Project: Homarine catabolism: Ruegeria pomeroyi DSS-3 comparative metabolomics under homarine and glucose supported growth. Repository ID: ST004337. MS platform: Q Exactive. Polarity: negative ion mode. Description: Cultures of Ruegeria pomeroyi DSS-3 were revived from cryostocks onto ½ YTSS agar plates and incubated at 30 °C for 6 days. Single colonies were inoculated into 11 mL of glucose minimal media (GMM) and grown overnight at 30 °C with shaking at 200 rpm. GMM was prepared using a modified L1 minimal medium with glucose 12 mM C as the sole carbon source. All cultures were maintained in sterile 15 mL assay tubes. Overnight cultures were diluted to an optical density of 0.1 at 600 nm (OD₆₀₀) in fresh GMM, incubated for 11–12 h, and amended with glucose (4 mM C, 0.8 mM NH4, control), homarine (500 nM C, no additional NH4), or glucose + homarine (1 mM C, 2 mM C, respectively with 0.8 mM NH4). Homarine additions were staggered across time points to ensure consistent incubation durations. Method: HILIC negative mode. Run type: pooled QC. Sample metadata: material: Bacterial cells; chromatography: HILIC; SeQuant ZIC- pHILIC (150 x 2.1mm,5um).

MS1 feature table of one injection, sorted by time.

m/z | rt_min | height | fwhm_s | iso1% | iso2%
112.9843 | 9.53 | 2.7e5 | 10 | - | -
132.8667 | 9.53 | 2.1e5 | 5 | - | -
131.0352 | 9.53 | 8.1e4 | 5 | - | -
108.9007 | 9.56 | 8.4e4 | 25 | - | -
61.0165 | 9.57 | 1.1e5 | 2 | - | -
128.0341 | 9.57 | 1.6e5 | 15 | - | -
61.0174 | 9.57 | 8.1e4 | 2 | - | -
364.8890 | 9.58 | 6.3e4 | 23 | - | -
107.0350 | 9.58 | 3.7e5 | 3 | - | -
145.0509 | 9.58 | 1.7e5 | 5 | - | -
131.0353 | 9.58 | 1.1e5 | 1 | - | -
118.0398 | 9.58 | 1.1e5 | 1 | - | -
130.0400 | 9.58 | 9.9e4 | 2 | - | -
148.0505 | 9.58 | 9.5e4 | 4 | - | -
107.0432 | 9.58 | 8.4e4 | 4 | - | -
163.0616 | 9.58 | 7.6e4 | 2 | - | -
122.0348 | 9.58 | 7.2e4 | 5 | - | -
171.0667 | 9.58 | 7.1e4 | 4 | - | -
95.9789 | 9.65 | 2.8e5 | 5 | - | -
61.0166 | 9.67 | 1.4e5 | 2 | - | -
258.9208 | 9.67 | 1.5e5 | 57 | - | -
130.0400 | 9.67 | 1.0e5 | 2 | - | -
131.0352 | 9.67 | 8.7e4 | 3 | - | -
107.0355 | 9.69 | 1.5e5 | 1 | - | -
110.8978 | 9.69 | 6.0e4 | 7 | - | -
97.9718 | 9.69 | 5.9e4 | 15 | - | -
88.0027 | 9.71 | 1.9e5 | 25 | - | -
96.9208 | 9.71 | 1.0e5 | 13 | - | -
149.0444 | 9.71 | 2.3e5 | 13 | - | -
329.9224 | 9.71 | 1.0e5 | 59 | - | -
61.0173 | 9.73 | 7.6e4 | 3 | - | -
61.0166 | 9.73 | 1.4e5 | 1 | - | -
95.9789 | 9.74 | 3.5e5 | 5 | - | -
70.9448 | 9.74 | 3.0e5 | 6 | - | -
101.0231 | 9.74 | 5.9e4 | 24 | - | -
61.0165 | 9.76 | 1.0e5 | 1 | - | -
130.9562 | 9.77 | 2.6e5 | 44 | - | -
132.8667 | 9.77 | 2.0e5 | 15 | - | -
142.0498 | 9.77 | 2.1e5 | 3 | - | -
207.0292 | 9.77 | 6.4e4 | 9 | - | -
112.9843 | 9.78 | 2.4e5 | 21 | - | -
95.9789 | 9.79 | 3.5e5 | 3 | - | -
66.0085 | 9.79 | 6.9e4 | 3 | - | -
336.8983 | 9.80 | 1.0e5 | 33 | - | -
61.0165 | 9.80 | 7.5e4 | 2 | - | -
130.9950 | 9.80 | 1.1e5 | 27 | - | -
225.0255 | 9.80 | 6.4e4 | 12 | - | -
211.9306 | 9.81 | 1.2e5 | 38 | - | -
81.0445 | 9.82 | 2.8e5 | 24 | - | -
153.8676 | 9.82 | 1.5e5 | 13 | - | -
128.0340 | 9.82 | 8.4e4 | 2 | - | -
155.8647 | 9.83 | 1.1e5 | 12 | - | -
212.9279 | 9.83 | 8.5e4 | 18 | - | -
116.0705 | 9.84 | 1.9e5 | 6 | - | -
65.0132 | 9.84 | 1.6e5 | 4 | - | -
61.0163 | 9.84 | 1.3e5 | 3 | - | -
130.0400 | 9.84 | 1.2e5 | 4 | - | -
163.0616 | 9.84 | 1.1e5 | 4 | - | -
65.9972 | 9.84 | 1.0e5 | 8 | - | -
209.9336 | 9.84 | 2.9e5 | 39 | 16 | -
136.0504 | 9.85 | 1.3e5 | 3 | - | -
175.0603 | 9.85 | 1.2e5 | 15 | - | -
122.0348 | 9.85 | 9.0e4 | 4 | - | -
131.0352 | 9.86 | 1.2e5 | 4 | - | -
61.0173 | 9.86 | 1.1e5 | 5 | - | -
109.0395 | 9.86 | 3.2e5 | 10 | - | -
61.0166 | 9.86 | 2.2e5 | 2 | - | -
91.0289 | 9.86 | 2.0e5 | 4 | - | -
92.0241 | 9.86 | 1.8e5 | 5 | - | -
195.8102 | 9.86 | 1.2e5 | 14 | - | -
157.0097 | 9.87 | 3.0e5 | 9 | 9 | -
200.9999 | 9.87 | 1.6e5 | 7 | - | -
130.9951 | 9.87 | 5.9e4 | 2 | - | -
277.0927 | 9.87 | 1.7e5 | 7 | 19 | -
197.8072 | 9.87 | 1.6e5 | 15 | - | -
117.0180 | 9.87 | 1.1e5 | 10 | - | -
132.0556 | 9.88 | 3.3e5 | 5 | 7 | -
121.0507 | 9.88 | 1.4e5 | 4 | - | -
118.0398 | 9.88 | 1.2e5 | 1 | - | -
134.0348 | 9.88 | 1.0e5 | 8 | - | -
148.0505 | 9.88 | 1.0e5 | 5 | - | -
171.0666 | 9.88 | 9.8e4 | 3 | - | -
133.0508 | 9.88 | 9.4e4 | 3 | - | -
150.0663 | 9.88 | 6.8e4 | 5 | - | -
61.1153 | 9.88 | 6.0e4 | 2 | - | -
199.8044 | 9.88 | 9.6e4 | 11 | - | -
167.8358 | 9.88 | 2.9e5 | 13 | - | -
168.8354 | 9.88 | 6.2e4 | 7 | - | -
61.0011 | 9.89 | 6.3e4 | 4 | - | -
169.8330 | 9.89 | 3.2e5 | 13 | - | -
213.8792 | 9.89 | 7.2e4 | 6 | - | -
171.8306 | 9.91 | 1.9e5 | 11 | - | -
170.8323 | 9.91 | 1.0e5 | 7 | - | -
288.9088 | 9.92 | 2.1e5 | 44 | - | -
98.9655 | 9.93 | 3.6e5 | 3 | - | -
364.8889 | 9.93 | 7.8e4 | 4 | - | -
96.9761 | 9.93 | 3.8e5 | 4 | - | -
96.9835 | 9.94 | 9.6e4 | 14 | - | -
105.0445 | 9.95 | 9.8e4 | 6 | - | -
136.0504 | 9.95 | 7.9e4 | 2 | - | -
98.9478 | 9.95 | 1.8e5 | 12 | - | -
131.0352 | 9.95 | 1.2e5 | 3 | - | -
130.0399 | 9.95 | 9.5e4 | 3 | - | -
101.0231 | 9.96 | 7.4e4 | 27 | - | -
98.9655 | 9.98 | 1.9e5 | 14 | - | -
82.0285 | 9.98 | 1.3e5 | 19 | - | -
102.0548 | 9.99 | 6.8e4 | 20 | - | -
136.0504 | 10.01 | 6.6e4 | 6 | - | -
107.0238 | 10.01 | 6.2e4 | 2 | - | -
111.0551 | 10.01 | 6.0e4 | 11 | - | -
61.0006 | 10.02 | 1.1e5 | 30 | - | -
100.9448 | 10.03 | 7.6e4 | 15 | - | -
61.0165 | 10.04 | 1.3e5 | 3 | - | -
115.0752 | 10.05 | 1.0e5 | 23 | - | -
214.0811 | 10.05 | 7.9e4 | 3 | - | -
85.0282 | 10.06 | 8.3e4 | 20 | - | -
129.0181 | 10.07 | 1.5e5 | 20 | - | -
122.0347 | 10.07 | 7.3e4 | 3 | - | -
61.0173 | 10.07 | 9.9e4 | 2 | - | -
93.0333 | 10.08 | 7.4e4 | 25 | - | -
61.0165 | 10.09 | 1.6e5 | 1 | - | -
100.9448 | 10.10 | 7.5e4 | 9 | - | -
214.0799 | 10.11 | 9.5e4 | 36 | - | -
118.9257 | 10.11 | 1.2e5 | 83 | - | -
96.9835 | 10.12 | 1.2e5 | 27 | - | -
61.0169 | 10.12 | 1.1e5 | 5 | - | -
98.9477 | 10.13 | 2.1e5 | 20 | - | -
91.0288 | 10.13 | 2.0e5 | 14 | - | -
171.0667 | 10.13 | 1.2e5 | 1 | - | -
148.0505 | 10.13 | 1.1e5 | 2 | - | -
87.0438 | 10.13 | 7.8e4 | 30 | - | -
136.8905 | 10.14 | 8.6e4 | 11 | - | -
114.9328 | 10.15 | 1.9e5 | 84 | - | -
66.0085 | 10.18 | 7.1e4 | 1 | - | -
95.9749 | 10.19 | 9.2e4 | 23 | - | -
61.0164 | 10.24 | 1.4e5 | 3 | - | -
350.8603 | 10.24 | 1.1e5 | 89 | - | -
71.0125 | 10.25 | 6.3e4 | 24 | - | -
61.0167 | 10.25 | 1.8e5 | 3 | - | -
61.0171 | 10.25 | 1.4e5 | 5 | - | -
102.0547 | 10.25 | 6.0e4 | 2 | - | -
143.1067 | 10.27 | 8.3e4 | 42 | - | -
115.0030 | 10.28 | 2.9e5 | 1 | - | -
101.0595 | 10.28 | 7.5e4 | 44 | - | -
122.0347 | 10.29 | 6.4e4 | 3 | - | -
118.0497 | 10.30 | 9.7e4 | 13 | - | -
100.9843 | 10.31 | 9.2e4 | 30 | - | -
78.9656 | 10.31 | 9.2e4 | 35 | - | -
61.0178 | 10.31 | 6.5e4 | 1 | - | -
61.0167 | 10.31 | 1.8e5 | 1 | - | -
87.0438 | 10.31 | 6.1e4 | 1 | - | -
115.0024 | 10.33 | 3.1e5 | 11 | - | -
128.0341 | 10.33 | 6.2e4 | 12 | - | -
96.9685 | 10.34 | 2.4e5 | 10 | - | -
132.0555 | 10.34 | 2.3e5 | 4 | 10 | -
75.0075 | 10.35 | 3.7e5 | 13 | - | -
163.0615 | 10.35 | 8.5e4 | 6 | - | -
107.0431 | 10.35 | 7.6e4 | 15 | - | -
122.0348 | 10.35 | 7.1e4 | 2 | - | -
189.0873 | 10.37 | 6.7e4 | 10 | - | -
61.0166 | 10.39 | 1.9e5 | 1 | - | -
292.8913 | 10.39 | 1.9e5 | 58 | - | -
61.0166 | 10.42 | 1.3e5 | 3 | - | -
87.0438 | 10.44 | 8.2e4 | 10 | - | -
91.0289 | 10.46 | 2.2e5 | 22 | - | -
136.0505 | 10.46 | 9.8e4 | 3 | - | -
107.0238 | 10.46 | 7.0e4 | 1 | - | -
147.0665 | 10.46 | 6.2e4 | 2 | - | -
61.0166 | 10.47 | 1.6e5 | 1 | - | -
102.0548 | 10.47 | 8.0e4 | 20 | - | -
122.0348 | 10.47 | 6.4e4 | 3 | - | -
87.0438 | 10.50 | 7.7e4 | 2 | - | -
155.9459 | 10.50 | 1.0e5 | 51 | - | -
194.9391 | 10.51 | 2.0e5 | 57 | - | -
61.0160 | 10.51 | 1.2e5 | 1 | - | -
61.0168 | 10.51 | 9.2e4 | 2 | - | -
174.9538 | 10.52 | 2.0e5 | 61 | - | -
173.9566 | 10.53 | 2.8e5 | 63 | - | -
233.9237 | 10.53 | 6.9e4 | 57 | - | -
310.9018 | 10.54 | 2.5e5 | 58 | - | -
61.0164 | 10.54 | 8.5e4 | 1 | - | -
115.0752 | 10.57 | 1.0e5 | 59 | - | -
111.0551 | 10.57 | 6.9e4 | 5 | - | -
146.9649 | 10.57 | 7.4e4 | 32 | - | -
61.0169 | 10.60 | 1.4e5 | 1 | - | -
61.0160 | 10.60 | 9.6e4 | 1 | - | -
109.0395 | 10.63 | 3.8e5 | 8 | - | -
91.0289 | 10.63 | 2.4e5 | 7 | - | -
120.0555 | 10.63 | 1.3e5 | 7 | - | -
121.0507 | 10.63 | 1.1e5 | 12 | - | -
136.0505 | 10.63 | 1.1e5 | 8 | - | -
131.0352 | 10.63 | 9.5e4 | 6 | - | -
130.0399 | 10.63 | 8.6e4 | 7 | - | -
122.0348 | 10.63 | 7.6e4 | 11 | - | -
159.0667 | 10.63 | 7.2e4 | 3 | - | -
144.0557 | 10.63 | 6.1e4 | 2 | - | -
145.0509 | 10.64 | 2.0e5 | 7 | - | -
186.0776 | 10.64 | 7.5e4 | 4 | - | -
75.0075 | 10.64 | 3.8e5 | 4 | - | -
191.0554 | 10.66 | 1.3e5 | 8 | - | -
109.0394 | 10.66 | 3.5e5 | 1 | - | -
61.0167 | 10.67 | 1.4e5 | 1 | - | -
288.1200 | 10.67 | 1.4e5 | 10 | - | -
157.0509 | 10.69 | 9.9e4 | 3 | - | -
99.0187 | 10.69 | 7.3e4 | 33 | - | -
175.0615 | 10.69 | 6.4e4 | 3 | - | -
75.0075 | 10.69 | 3.5e5 | 4 | - | -
96.9835 | 10.71 | 1.1e5 | 23 | - | -
98.0598 | 10.71 | 1.3e5 | 9 | - | -
61.0171 | 10.71 | 1.0e5 | 4 | - | -
102.0548 | 10.72 | 6.5e4 | 10 | - | -
75.0075 | 10.74 | 3.5e5 | 2 | - | -
173.0448 | 10.75 | 7.1e4 | 9 | - | -
75.0075 | 10.75 | 3.3e5 | 3 | - | -
61.0169 | 10.80 | 1.7e5 | 2 | - | -
155.9459 | 10.81 | 9.8e4 | 7 | - | -
156.9431 | 10.81 | 7.7e4 | 55 | - | -
109.0394 | 10.81 | 3.7e5 | 9 | - | -
91.0288 | 10.81 | 2.3e5 | 9 | - | -
66.0084 | 10.81 | 8.9e4 | 1 | - | -
111.0551 | 10.81 | 6.4e4 | 12 | - | -
75.0075 | 10.84 | 3.6e5 | 3 | - | -
313.9308 | 10.84 | 1.8e5 | 76 | - | -
100.9448 | 10.84 | 8.2e4 | 79 | - | -
91.0288 | 10.85 | 2.3e5 | 2 | - | -
65.0132 | 10.85 | 1.4e5 | 2 | - | -
65.9972 | 10.85 | 9.0e4 | 2 | - | -
122.0317 | 10.86 | 6.3e4 | 6 | - | -
101.0231 | 10.87 | 8.1e4 | 15 | - | -
61.0165 | 10.89 | 9.6e4 | 2 | - | -
61.0172 | 10.89 | 1.5e5 | 1 | - | -
82.0285 | 10.90 | 2.4e5 | 11 | - | -
65.9972 | 10.90 | 1.1e5 | 3 | - | -
66.0084 | 10.90 | 9.5e4 | 2 | - | -
95.0238 | 10.90 | 9.0e4 | 7 | - | -
108.0190 | 10.90 | 7.0e4 | 1 | - | -
98.9477 | 10.91 | 1.9e5 | 11 | - | -
145.0510 | 10.92 | 2.4e5 | 3 | - | -
92.0241 | 10.92 | 1.7e5 | 3 | - | -
163.0615 | 10.92 | 1.3e5 | 3 | - | -
123.0551 | 10.92 | 1.2e5 | 6 | - | -
130.0398 | 10.92 | 1.1e5 | 1 | - | -
157.0509 | 10.92 | 9.7e4 | 5 | - | -
150.0663 | 10.92 | 9.6e4 | 3 | - | -
122.0347 | 10.92 | 9.0e4 | 1 | - | -
159.0666 | 10.92 | 8.3e4 | 2 | - | -
90.0085 | 10.92 | 6.8e4 | 1 | - | -
125.0344 | 10.92 | 6.8e4 | 2 | - | -
96.9835 | 10.93 | 1.1e5 | 19 | - | -
61.0165 | 10.94 | 1.2e5 | 1 | - | -
61.0006 | 10.96 | 1.1e5 | 5 | - | -
61.0166 | 10.98 | 2.6e5 | 1 | - | -
341.0087 | 10.98 | 6.1e4 | 14 | - | -
117.9274 | 10.98 | 3.4e5 | 2 | - | -
61.0172 | 10.98 | 1.8e5 | 2 | - | -
167.0429 | 10.99 | 2.6e5 | 12 | - | -
88.0391 | 10.99 | 9.9e4 | 8 | - | -
397.0040 | 10.99 | 1.1e5 | 11 | - | -
313.1128 | 11.00 | 2.3e5 | 9 | 12 | -
320.0267 | 11.00 | 7.0e4 | 8 | - | -
146.0641 | 11.01 | 3.8e5 | 9 | - | -
128.0341 | 11.01 | 3.1e5 | 10 | - | -
352.0440 | 11.02 | 1.1e5 | 16 | - | -
91.0579 | 11.03 | 2.4e5 | 8 | - | -
120.0555 | 11.03 | 1.3e5 | 2 | - | -
87.0438 | 11.03 | 8.1e4 | 35 | - | -
171.0667 | 11.03 | 7.6e4 | 2 | - | -
91.0289 | 11.04 | 2.4e5 | 8 | - | -
145.0511 | 11.04 | 1.6e5 | 2 | - | -
82.0397 | 11.04 | 1.5e5 | 2 | - | -
163.0615 | 11.04 | 1.0e5 | 2 | - | -
148.0505 | 11.04 | 1.0e5 | 2 | - | -
107.0431 | 11.04 | 9.7e4 | 2 | - | -
131.0353 | 11.04 | 9.6e4 | 2 | - | -
130.0399 | 11.04 | 9.4e4 | 2 | - | -
134.0348 | 11.04 | 9.2e4 | 5 | - | -
61.0169 | 11.04 | 9.2e4 | 2 | - | -
66.0084 | 11.04 | 8.2e4 | 1 | - | -
147.0666 | 11.04 | 7.4e4 | 1 | - | -
108.0190 | 11.04 | 6.8e4 | 1 | - | -
117.9274 | 11.05 | 3.7e5 | 16 | - | -
118.0398 | 11.05 | 1.1e5 | 2 | - | -
346.0555 | 11.05 | 9.8e4 | 13 | - | -
242.0513 | 11.05 | 6.5e4 | 22 | - | -
61.0006 | 11.06 | 1.0e5 | 7 | - | -
98.0235 | 11.07 | 1.0e5 | 83 | - | -
91.0208 | 11.08 | 7.4e4 | 82 | - | -
61.0169 | 11.09 | 5.9e4 | 6 | - | -
194.9391 | 11.09 | 9.6e4 | 8 | - | -
235.9531 | 11.10 | 3.2e5 | 82 | - | -
663.1047 | 11.15 | 7.5e4 | 14 | 25 | -
662.1016 | 11.16 | 2.3e5 | 15 | - | -
61.0164 | 11.17 | 1.0e5 | 3 | - | -
131.0352 | 11.17 | 9.4e4 | 5 | - | -
71.0125 | 11.18 | 6.0e4 | 32 | - | -
188.0556 | 11.18 | 3.4e5 | 11 | - | -
61.0007 | 11.18 | 1.0e5 | 5 | - | -
98.0234 | 11.20 | 9.8e4 | 5 | - | -
83.0238 | 11.23 | 3.1e5 | 3 | - | -
61.0166 | 11.23 | 1.6e5 | 1 | - | -
61.0164 | 11.26 | 1.9e5 | 1 | - | -
147.0288 | 11.26 | 7.5e4 | 12 | - | -
61.1153 | 11.27 | 7.5e4 | 6 | - | -
61.0167 | 11.27 | 2.8e5 | 1 | - | -
273.8830 | 11.28 | 1.1e5 | 55 | - | -
61.0171 | 11.28 | 2.4e5 | 1 | - | -
143.1067 | 11.30 | 8.2e4 | 89 | - | -
181.0133 | 11.33 | 1.1e5 | 8 | - | -
231.0981 | 11.33 | 7.4e4 | 9 | - | -
92.0241 | 11.34 | 2.0e5 | 2 | - | -
98.0234 | 11.34 | 1.5e5 | 8 | - | -
150.0662 | 11.34 | 1.2e5 | 3 | - | -
122.0347 | 11.34 | 1.2e5 | 3 | - | -
66.0084 | 11.34 | 8.5e4 | 5 | - | -
108.0191 | 11.34 | 6.1e4 | 4 | - | -
131.0352 | 11.35 | 1.2e5 | 3 | - | -
61.0168 | 11.36 | 2.1e5 | 2 | - | -
118.0398 | 11.36 | 1.0e5 | 5 | - | -
171.0668 | 11.36 | 9.3e4 | 5 | - | -
61.0165 | 11.37 | 2.3e5 | 1 | - | -
214.0801 | 11.37 | 1.1e5 | 18 | - | -
141.0004 | 11.37 | 6.1e4 | 10 | - | -
88.0027 | 11.37 | 7.2e4 | 81 | - | -
111.0188 | 11.37 | 6.4e4 | 2 | - | -
146.1368 | 11.39 | 6.9e4 | 5 | - | -
129.0182 | 11.39 | 1.4e5 | 11 | - | -
145.9515 | 11.39 | 9.1e4 | 3 | - | -
112.9980 | 11.39 | 7.5e4 | 13 | - | -
100.9323 | 11.40 | 1.6e5 | 16 | - | -
61.1154 | 11.41 | 1.0e5 | 2 | - | -
215.9600 | 11.41 | 6.5e4 | 10 | - | -
96.9835 | 11.42 | 1.6e5 | 35 | - | -
130.0391 | 11.42 | 1.2e5 | 2 | - | -
186.0774 | 11.42 | 1.1e5 | 1 | - | -
175.0617 | 11.42 | 7.1e4 | 1 | - | -
61.9959 | 11.42 | 3.5e5 | 26 | - | -
66.0084 | 11.42 | 7.7e4 | 1 | - | -
103.0581 | 11.43 | 3.6e5 | 13 | - | -
201.9806 | 11.43 | 2.1e5 | 15 | - | -
246.9711 | 11.43 | 9.6e4 | 11 | - | -
77.9683 | 11.43 | 1.1e5 | 136 | - | -
115.9195 | 11.43 | 1.0e5 | 16 | - | -
100.0391 | 11.43 | 9.3e4 | 15 | - | -
93.0333 | 11.43 | 9.3e4 | 102 | - | -
61.9980 | 11.43 | 7.9e4 | 13 | - | -
214.0773 | 11.43 | 6.4e4 | 1 | - | -
61.0006 | 11.44 | 2.0e5 | 19 | - | -
85.0282 | 11.44 | 8.2e4 | 15 | - | -
165.9592 | 11.44 | 7.3e4 | 10 | - | -
357.1335 | 11.44 | 7.0e4 | 13 | - | -
115.0752 | 11.45 | 1.1e5 | 126 | - | -
475.9654 | 11.45 | 6.9e4 | 14 | - | -
99.9245 | 11.46 | 1.7e5 | 38 | - | -
74.0235 | 11.46 | 9.6e4 | 18 | - | -
227.9601 | 11.46 | 9.5e4 | 10 | - | -
87.0438 | 11.46 | 9.0e4 | 48 | - | -
104.0340 | 11.46 | 6.3e4 | 10 | - | -
147.0418 | 11.47 | 2.5e5 | 11 | - | -
61.0164 | 11.47 | 1.7e5 | 3 | - | -
98.9478 | 11.47 | 2.0e5 | 61 | - | -
82.0398 | 11.47 | 2.2e5 | 4 | - | -
150.0662 | 11.47 | 1.5e5 | 3 | - | -
157.0509 | 11.47 | 1.4e5 | 2 | - | -
293.0989 | 11.47 | 1.4e5 | 10 | - | -
124.0504 | 11.47 | 1.3e5 | 3 | - | -
316.0842 | 11.47 | 1.2e5 | 16 | - | -
181.9755 | 11.47 | 7.1e4 | 8 | - | -
98.9655 | 11.48 | 8.2e4 | 41 | - | -
65.0132 | 11.48 | 2.8e5 | 2 | - | -
145.0509 | 11.48 | 2.7e5 | 2 | - | -
136.0505 | 11.48 | 1.7e5 | 3 | - | -
122.0348 | 11.48 | 1.6e5 | 3 | - | -
134.0349 | 11.48 | 1.5e5 | 2 | - | -
66.0085 | 11.48 | 1.5e5 | 1 | - | -
112.9843 | 11.48 | 1.5e5 | 49 | - | -
121.0508 | 11.48 | 1.5e5 | 2 | - | -
110.0347 | 11.48 | 1.3e5 | 3 | - | -
130.0401 | 11.48 | 1.3e5 | 2 | - | -
159.0666 | 11.48 | 1.3e5 | 2 | - | -
331.0550 | 11.48 | 1.2e5 | 11 | - | -
186.0776 | 11.48 | 1.1e5 | 2 | - | -
61.0359 | 11.48 | 1.0e5 | 8 | - | -
108.0191 | 11.48 | 8.9e4 | 3 | - | -
134.0712 | 11.48 | 7.2e4 | 2 | - | -
190.0727 | 11.48 | 6.3e4 | 1 | - | -
92.0241 | 11.49 | 2.1e5 | 3 | - | -
96.9684 | 11.49 | 2.0e5 | 65 | - | -
133.0509 | 11.49 | 1.1e5 | 2 | - | -
171.0668 | 11.49 | 1.1e5 | 2 | - | -
184.9700 | 11.49 | 8.6e4 | 14 | - | -
397.9880 | 11.50 | 2.2e5 | 27 | - | -
61.0172 | 11.50 | 1.6e5 | 2 | - | -
98.0235 | 11.51 | 2.8e5 | 25 | - | -
145.0132 | 11.51 | 6.0e4 | 13 | - | -
337.0627 | 11.51 | 1.8e5 | 23 | - | -
101.0595 | 11.52 | 8.3e4 | 83 | - | -
107.0357 | 11.52 | 2.3e5 | 2 | - | -
130.0400 | 11.53 | 1.2e5 | 1 | - | -
61.0165 | 11.54 | 3.2e5 | 2 | - | -
145.9516 | 11.54 | 1.0e5 | 2 | - | -
